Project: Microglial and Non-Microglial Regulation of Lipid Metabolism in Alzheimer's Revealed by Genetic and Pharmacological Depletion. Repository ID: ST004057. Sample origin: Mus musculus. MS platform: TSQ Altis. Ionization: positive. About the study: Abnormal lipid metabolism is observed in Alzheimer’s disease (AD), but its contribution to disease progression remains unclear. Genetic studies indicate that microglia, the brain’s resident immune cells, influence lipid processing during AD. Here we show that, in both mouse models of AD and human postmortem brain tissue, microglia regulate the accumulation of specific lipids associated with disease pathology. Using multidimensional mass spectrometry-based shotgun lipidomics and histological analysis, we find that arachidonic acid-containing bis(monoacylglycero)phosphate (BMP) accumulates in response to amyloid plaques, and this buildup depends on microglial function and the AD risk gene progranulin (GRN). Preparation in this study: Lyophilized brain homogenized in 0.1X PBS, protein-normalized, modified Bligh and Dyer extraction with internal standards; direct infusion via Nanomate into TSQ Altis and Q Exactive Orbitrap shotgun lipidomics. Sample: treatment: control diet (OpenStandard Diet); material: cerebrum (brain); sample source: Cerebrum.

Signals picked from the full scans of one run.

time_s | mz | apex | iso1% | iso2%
49 | 525.4 | 2.3e6 | - | -
49 | 699.5 | 1.8e6 | 58 | -
49 | 671.4 | 1.8e6 | 55 | -
49 | 572.4 | 1.7e6 | - | -
49 | 810.6 | 1.6e6 | 54 | -
49 | 573.4 | 1.5e6 | - | -
49 | 787.6 | 1.3e6 | - | -
49 | 589.4 | 1.1e6 | - | -
49 | 677.4 | 8.9e5 | 49 | -
49 | 635.4 | 7.8e5 | - | -
49 | 831.6 | 6.3e5 | - | -
49 | 580.4 | 6.2e5 | - | -
49 | 561.3 | 6.0e5 | - | -
49 | 562.4 | 5.6e5 | - | -
49 | 923.5 | 4.2e5 | 59 | -
49 | 587.3 | 3.7e5 | - | -
49 | 578.4 | 3.2e5 | - | -
50 | 523.3 | 4.0e6 | 41 | -
50 | 593.3 | 4.0e6 | 42 | -
50 | 674.4 | 3.5e6 | 56 | 25
50 | 563.4 | 3.4e6 | 38 | 22
50 | 519.3 | 3.1e6 | 32 | -
50 | 567.4 | 3.0e6 | 38 | -
50 | 607.4 | 2.7e6 | 52 | -
50 | 583.3 | 2.6e6 | 40 | -
50 | 569.4 | 2.1e6 | 38 | -
50 | 511.3 | 1.7e6 | 47 | 27
50 | 501.3 | 1.5e6 | - | -
50 | 540.4 | 1.2e6 | - | -
50 | 743.5 | 1.2e6 | 55 | -
50 | 509.3 | 1.0e6 | - | -
50 | 503.2 | 9.8e5 | 49 | -
50 | 541.3 | 9.2e5 | 36 | -
50 | 553.3 | 6.2e5 | - | -
50 | 537.3 | 6.2e5 | - | -
50 | 597.4 | 5.7e5 | - | -
50 | 591.3 | 5.1e5 | - | -
50 | 592.4 | 5.0e5 | - | -
50 | 581.4 | 4.7e5 | - | -
50 | 515.3 | 4.7e5 | - | -
50 | 556.4 | 4.5e5 | - | -
50 | 531.2 | 4.3e5 | - | -
51 | 576.3 | 2.1e5 | - | -
53 | 760.6 | 8.1e6 | 46 | 27
54 | 734.5 | 4.3e6 | 45 | -
301 | 705.7 | 2.4e5 | - | -
301 | 728.0 | 2.3e5 | - | -
301 | 888.5 | 2.1e5 | - | -
301 | 663.3 | 2.1e5 | - | -
302 | 844.7 | 3.2e5 | - | -
302 | 614.4 | 2.9e5 | - | -
302 | 927.5 | 2.3e5 | - | -
302 | 867.9 | 2.2e5 | - | -
302 | 957.4 | 2.1e5 | - | -
302 | 677.4 | 2.1e5 | - | -
302 | 992.3 | 2.0e5 | - | -
302 | 893.8 | 2.0e5 | 80 | -
302 | 857.4 | 2.0e5 | - | -
302 | 924.3 | 2.0e5 | - | -
302 | 892.2 | 1.9e5 | - | -
303 | 748.5 | 6.2e5 | - | -
303 | 722.5 | 4.8e5 | - | -
303 | 886.1 | 2.4e5 | - | -
303 | 927.1 | 2.1e5 | - | -
303 | 947.8 | 2.0e5 | - | -
303 | 685.4 | 1.9e5 | - | -
303 | 909.9 | 1.9e5 | - | -
303 | 926.1 | 1.9e5 | - | -
303 | 985.9 | 1.9e5 | 99 | -
304 | 913.9 | 4.4e5 | - | -
304 | 906.8 | 2.2e5 | - | -
304 | 711.8 | 2.0e5 | - | -
304 | 662.9 | 2.0e5 | - | -
304 | 946.5 | 1.9e5 | - | -
305 | 997.1 | 2.4e5 | - | -
305 | 928.9 | 2.1e5 | - | -
305 | 864.1 | 2.1e5 | - | -
305 | 907.6 | 2.1e5 | - | -
305 | 967.7 | 2.0e5 | - | -
305 | 953.5 | 2.0e5 | - | -
305 | 679.8 | 5.9e5 | - | -
305 | 749.0 | 4.2e5 | - | -
305 | 601.7 | 3.8e5 | - | -
305 | 717.6 | 3.7e5 | - | -
305 | 902.7 | 2.6e5 | - | -
305 | 959.5 | 2.0e5 | - | -
305 | 958.7 | 1.9e5 | - | -
305 | 825.0 | 1.9e5 | - | -
305 | 946.2 | 1.9e5 | - | -
306 | 830.8 | 3.6e5 | - | -
306 | 929.9 | 2.6e5 | - | -
306 | 908.3 | 2.3e5 | - | -
306 | 965.7 | 2.2e5 | - | -
306 | 931.6 | 2.1e5 | - | -
306 | 977.7 | 2.0e5 | 84 | -
306 | 876.9 | 1.9e5 | - | -
306 | 863.0 | 1.9e5 | - | -
307 | 711.5 | 2.5e5 | - | -
307 | 973.4 | 2.4e5 | - | -
307 | 869.1 | 2.3e5 | - | -
307 | 932.5 | 2.2e5 | - | -
307 | 996.7 | 2.1e5 | - | -
307 | 649.4 | 2.0e5 | - | -
307 | 894.4 | 2.0e5 | - | -
308 | 845.1 | 2.9e5 | - | -
308 | 703.4 | 2.8e5 | - | -
308 | 651.4 | 2.7e5 | - | -
308 | 891.6 | 2.4e5 | - | -
308 | 697.7 | 2.3e5 | - | -
308 | 854.2 | 2.3e5 | - | -
308 | 957.9 | 2.1e5 | - | -
308 | 934.1 | 1.9e5 | - | -
309 | 689.5 | 3.2e5 | - | -
309 | 851.6 | 3.0e5 | - | -
309 | 729.6 | 2.7e5 | - | -
309 | 943.6 | 2.4e5 | 77 | -
309 | 823.0 | 2.3e5 | - | -
309 | 909.6 | 2.3e5 | - | -
309 | 962.6 | 1.9e5 | - | -
309 | 981.7 | 1.8e5 | - | -
309 | 778.5 | 6.5e5 | - | -
309 | 833.7 | 5.5e5 | - | -
309 | 850.6 | 3.2e5 | - | -
309 | 885.7 | 3.0e5 | - | -
309 | 896.6 | 2.9e5 | - | -
309 | 876.1 | 2.8e5 | - | -
309 | 940.0 | 2.6e5 | - | -
309 | 903.7 | 2.4e5 | - | -
309 | 844.4 | 2.3e5 | - | -
309 | 868.0 | 2.2e5 | - | -
309 | 987.4 | 2.2e5 | 83 | -
309 | 994.0 | 2.2e5 | - | -
309 | 990.5 | 2.2e5 | - | -
309 | 911.2 | 2.1e5 | - | -
309 | 935.6 | 2.1e5 | 87 | -
309 | 937.8 | 2.1e5 | - | -
309 | 880.1 | 1.9e5 | - | -
310 | 846.6 | 3.3e5 | - | -
310 | 686.6 | 2.6e5 | - | -
310 | 979.7 | 2.5e5 | - | -
310 | 866.5 | 2.5e5 | - | -
310 | 691.1 | 2.4e5 | - | -
310 | 885.3 | 2.4e5 | - | -
310 | 957.0 | 2.2e5 | - | -
310 | 967.2 | 2.2e5 | - | -
310 | 636.5 | 2.1e5 | - | -
310 | 644.5 | 2.1e5 | - | -
310 | 707.8 | 2.1e5 | - | -
310 | 922.2 | 2.1e5 | - | -
310 | 929.4 | 2.0e5 | - | -
310 | 985.2 | 2.0e5 | - | -
310 | 930.3 | 1.9e5 | 89 | -
311 | 746.2 | 4.0e5 | - | -
311 | 711.1 | 3.3e5 | - | -
311 | 997.9 | 2.4e5 | - | -
311 | 860.8 | 2.4e5 | - | -
311 | 677.2 | 2.1e5 | - | -
311 | 983.9 | 2.1e5 | - | -
311 | 934.8 | 2.1e5 | - | -
311 | 986.3 | 2.0e5 | - | -
311 | 662.5 | 2.0e5 | - | -
311 | 932.2 | 2.0e5 | - | -
311 | 937.3 | 2.0e5 | - | -
312 | 871.8 | 2.4e5 | - | -
312 | 927.7 | 2.3e5 | - | -
312 | 877.9 | 2.3e5 | - | -
312 | 893.4 | 2.2e5 | - | -
312 | 888.6 | 2.2e5 | - | -
313 | 884.4 | 2.5e5 | - | -
313 | 959.0 | 2.4e5 | - | -
313 | 988.0 | 2.0e5 | - | -
313 | 953.3 | 1.9e5 | - | -
313 | 625.3 | 2.5e5 | 60 | -
313 | 894.7 | 2.3e5 | - | -
313 | 878.3 | 2.0e5 | - | -
314 | 685.5 | 3.1e5 | - | -
314 | 968.0 | 2.5e5 | - | -
314 | 667.4 | 2.3e5 | - | -
314 | 649.4 | 2.3e5 | - | -
314 | 635.3 | 2.2e5 | - | -
314 | 872.3 | 2.0e5 | - | -
314 | 956.6 | 2.0e5 | - | -
314 | 932.9 | 2.0e5 | - | -
314 | 993.6 | 2.0e5 | - | -
314 | 963.9 | 2.0e5 | - | -
315 | 828.9 | 4.2e5 | - | -
315 | 825.6 | 3.2e5 | - | -
315 | 911.7 | 3.0e5 | - | -
315 | 969.9 | 2.6e5 | - | -
315 | 998.7 | 2.5e5 | - | -
315 | 889.5 | 2.3e5 | - | -
315 | 952.5 | 2.0e5 | - | -
315 | 637.4 | 1.9e5 | - | -
316 | 901.8 | 3.5e5 | - | -
316 | 643.5 | 3.1e5 | 61 | -
316 | 678.4 | 2.1e5 | - | -
316 | 960.3 | 1.9e5 | - | -
317 | 653.1 | 2.7e5 | - | -
317 | 916.7 | 2.6e5 | - | -
317 | 968.8 | 2.5e5 | - | -
317 | 940.6 | 2.3e5 | - | -
317 | 944.9 | 2.3e5 | - | -
317 | 863.2 | 2.2e5 | - | -
317 | 919.5 | 2.1e5 | - | -
317 | 665.5 | 2.0e5 | - | -
317 | 668.4 | 2.0e5 | - | -
317 | 622.5 | 1.9e5 | - | -
317 | 995.5 | 2.4e5 | - | -
317 | 973.4 | 2.3e5 | - | -
317 | 672.6 | 2.2e5 | - | -
317 | 639.4 | 2.1e5 | - | -
317 | 951.4 | 2.0e5 | - | -
317 | 894.1 | 1.9e5 | - | -
318 | 779.0 | 4.0e5 | - | -
318 | 898.7 | 2.8e5 | - | -
318 | 903.5 | 2.6e5 | 69 | -
318 | 663.3 | 2.6e5 | - | -
318 | 978.7 | 2.5e5 | - | -
318 | 921.6 | 2.5e5 | - | -
318 | 947.9 | 2.3e5 | - | -
318 | 961.4 | 2.3e5 | - | -
318 | 990.4 | 2.2e5 | - | -
318 | 969.2 | 2.1e5 | - | -
318 | 609.4 | 2.0e5 | - | -
319 | 700.5 | 5.0e5 | - | -
319 | 829.7 | 4.5e5 | - | -
319 | 721.5 | 3.3e5 | - | -
319 | 900.9 | 2.8e5 | - | -
319 | 985.7 | 2.5e5 | 86 | -
319 | 702.5 | 2.4e5 | - | -
319 | 926.5 | 2.4e5 | - | -
319 | 972.3 | 2.3e5 | - | -
319 | 955.5 | 2.3e5 | - | -
319 | 933.6 | 2.3e5 | - | -
319 | 948.4 | 2.2e5 | - | -
320 | 669.0 | 2.9e5 | - | -
320 | 826.4 | 2.7e5 | - | -
320 | 888.3 | 2.7e5 | - | -
320 | 637.5 | 2.4e5 | - | -
320 | 939.5 | 2.4e5 | - | -
320 | 915.6 | 2.4e5 | - | -
320 | 621.4 | 2.4e5 | - | -
320 | 910.2 | 2.3e5 | - | -
320 | 666.2 | 2.0e5 | - | -
321 | 711.4 | 3.3e5 | - | -
321 | 923.3 | 2.6e5 | 64 | -
321 | 948.8 | 2.2e5 | - | -
321 | 883.2 | 2.1e5 | - | -
321 | 729.7 | 2.7e5 | - | -
321 | 943.1 | 2.5e5 | - | -
321 | 918.9 | 2.3e5 | - | -
321 | 928.7 | 2.1e5 | - | -
321 | 637.0 | 2.0e5 | - | -
321 | 882.2 | 2.0e5 | - | -
322 | 891.8 | 2.4e5 | - | -
322 | 897.1 | 2.2e5 | - | -
322 | 989.0 | 2.0e5 | - | -
322 | 874.2 | 2.0e5 | - | -
322 | 661.9 | 1.9e5 | - | -
323 | 967.7 | 2.2e5 | - | -
323 | 880.5 | 2.2e5 | - | -
323 | 699.8 | 2.1e5 | - | -
323 | 925.1 | 2.1e5 | - | -
323 | 634.6 | 2.0e5 | - | -
324 | 869.6 | 2.7e5 | - | -
324 | 922.4 | 2.6e5 | - | -
324 | 884.1 | 2.5e5 | - | -
324 | 686.1 | 2.4e5 | - | -
324 | 972.8 | 2.3e5 | - | -
324 | 881.7 | 2.2e5 | - | -
324 | 946.8 | 2.2e5 | - | -
324 | 983.5 | 2.2e5 | - | -
324 | 938.3 | 2.1e5 | - | -
324 | 952.9 | 2.0e5 | - | -
325 | 856.7 | 3.8e5 | - | -
325 | 936.2 | 2.1e5 | - | -
325 | 961.1 | 2.0e5 | - | -
325 | 844.6 | 3.5e5 | - | -
325 | 887.7 | 2.7e5 | - | -
325 | 943.6 | 2.3e5 | - | -
325 | 993.7 | 2.3e5 | 89 | -
325 | 987.3 | 2.0e5 | - | -
326 | 613.2 | 3.2e5 | - | -
326 | 917.6 | 2.5e5 | - | -
326 | 871.9 | 2.5e5 | - | -
326 | 930.3 | 2.5e5 | - | -
326 | 975.8 | 2.3e5 | - | -
326 | 969.5 | 2.3e5 | - | -
326 | 677.6 | 2.3e5 | - | -
326 | 940.0 | 2.2e5 | - | -
326 | 866.8 | 2.1e5 | - | -
326 | 652.4 | 1.9e5 | - | -
327 | 915.8 | 4.4e5 | - | -
327 | 889.7 | 2.5e5 | - | -
327 | 964.5 | 2.5e5 | - | -
327 | 714.7 | 2.4e5 | - | -
327 | 996.1 | 2.0e5 | 69 | -
328 | 713.5 | 2.9e5 | - | -
328 | 852.6 | 2.7e5 | - | -
328 | 749.9 | 2.7e5 | - | -
328 | 928.3 | 2.6e5 | - | -
328 | 866.3 | 2.4e5 | - | -
328 | 684.5 | 2.1e5 | - | -
328 | 991.3 | 1.9e5 | - | -
328 | 869.2 | 1.9e5 | - | -
329 | 731.3 | 4.0e5 | - | -
329 | 823.3 | 2.9e5 | - | -
329 | 942.1 | 2.6e5 | - | -
329 | 856.9 | 2.6e5 | - | -
329 | 924.6 | 2.3e5 | - | -
329 | 907.3 | 2.2e5 | - | -
329 | 903.3 | 2.2e5 | - | -
329 | 963.6 | 2.1e5 | - | -
329 | 865.1 | 1.9e5 | - | -
329 | 940.9 | 2.5e5 | - | -
329 | 945.4 | 2.5e5 | - | -
329 | 967.8 | 2.3e5 | - | -
329 | 906.8 | 2.2e5 | - | -
329 | 644.7 | 2.2e5 | - | -
329 | 935.8 | 2.2e5 | 91 | -
329 | 976.8 | 2.0e5 | - | -
329 | 965.9 | 2.0e5 | - | -
329 | 938.9 | 2.0e5 | - | -
330 | 929.8 | 2.6e5 | - | -
330 | 920.6 | 2.6e5 | - | -
330 | 912.3 | 2.3e5 | - | -
330 | 663.1 | 2.3e5 | - | -
330 | 992.7 | 2.2e5 | - | -
330 | 907.6 | 2.2e5 | - | -
330 | 879.2 | 2.1e5 | - | -
330 | 952.6 | 2.1e5 | - | -
330 | 635.6 | 2.0e5 | - | -
331 | 822.6 | 5.3e5 | - | -
331 | 830.3 | 3.8e5 | - | -
331 | 970.9 | 2.6e5 | - | -
331 | 895.5 | 2.4e5 | - | -
331 | 997.5 | 2.3e5 | - | -
331 | 906.3 | 2.3e5 | - | -
331 | 973.4 | 2.2e5 | - | -
331 | 925.1 | 2.0e5 | - | -
331 | 881.2 | 1.9e5 | - | -
332 | 647.5 | 3.6e5 | - | -
332 | 855.3 | 3.4e5 | - | -
332 | 943.9 | 2.8e5 | - | -
332 | 931.8 | 2.4e5 | - | -
332 | 665.3 | 2.4e5 | - | -
332 | 672.1 | 2.2e5 | - | -
332 | 610.5 | 2.1e5 | - | -
332 | 991.0 | 2.1e5 | - | -
333 | 885.4 | 3.0e5 | - | -
333 | 901.7 | 2.7e5 | - | -
333 | 888.9 | 2.4e5 | - | -
333 | 718.9 | 2.1e5 | - | -
333 | 727.1 | 2.1e5 | - | -
333 | 895.1 | 1.9e5 | - | -
333 | 857.5 | 3.7e5 | - | -
333 | 732.0 | 2.6e5 | - | -
333 | 986.1 | 2.1e5 | - | -
334 | 970.5 | 2.6e5 | - | -
334 | 908.5 | 2.2e5 | - | -
334 | 677.1 | 2.1e5 | - | -
335 | 778.7 | 5.6e5 | - | -
335 | 747.5 | 5.3e5 | - | -
335 | 898.6 | 3.2e5 | - | -
335 | 989.8 | 2.9e5 | - | -
336 | 749.5 | 4.8e5 | - | -
336 | 884.7 | 3.3e5 | - | -
336 | 673.8 | 3.2e5 | - | -
336 | 634.6 | 2.3e5 | - | -
336 | 917.2 | 2.2e5 | - | -
336 | 908.1 | 2.0e5 | - | -
336 | 638.6 | 2.0e5 | - | -
336 | 607.4 | 1.9e5 | - | -
336 | 636.6 | 1.9e5 | - | -
337 | 934.0 | 2.2e5 | - | -
337 | 980.9 | 2.1e5 | - | -
337 | 961.7 | 2.1e5 | - | -
337 | 897.7 | 3.4e5 | - | -
337 | 883.8 | 2.7e5 | - | -
337 | 635.3 | 2.7e5 | - | -
337 | 998.9 | 2.7e5 | - | -
337 | 873.7 | 2.6e5 | - | -
337 | 996.6 | 2.6e5 | - | -
337 | 983.8 | 2.5e5 | - | -
337 | 847.3 | 2.5e5 | - | -
337 | 905.3 | 2.3e5 | - | -
337 | 721.1 | 2.2e5 | - | -
337 | 612.5 | 2.1e5 | - | -
337 | 922.0 | 2.0e5 | - | -
337 | 867.3 | 1.9e5 | - | -
337 | 677.9 | 1.9e5 | - | -
337 | 990.5 | 1.9e5 | - | -
338 | 941.7 | 3.8e5 | - | -
338 | 704.5 | 3.6e5 | - | -
338 | 623.4 | 3.2e5 | - | -
338 | 729.7 | 3.1e5 | - | -
338 | 899.1 | 3.0e5 | - | -
338 | 881.7 | 2.9e5 | - | -
338 | 654.5 | 2.7e5 | - | -
338 | 984.7 | 2.6e5 | - | -
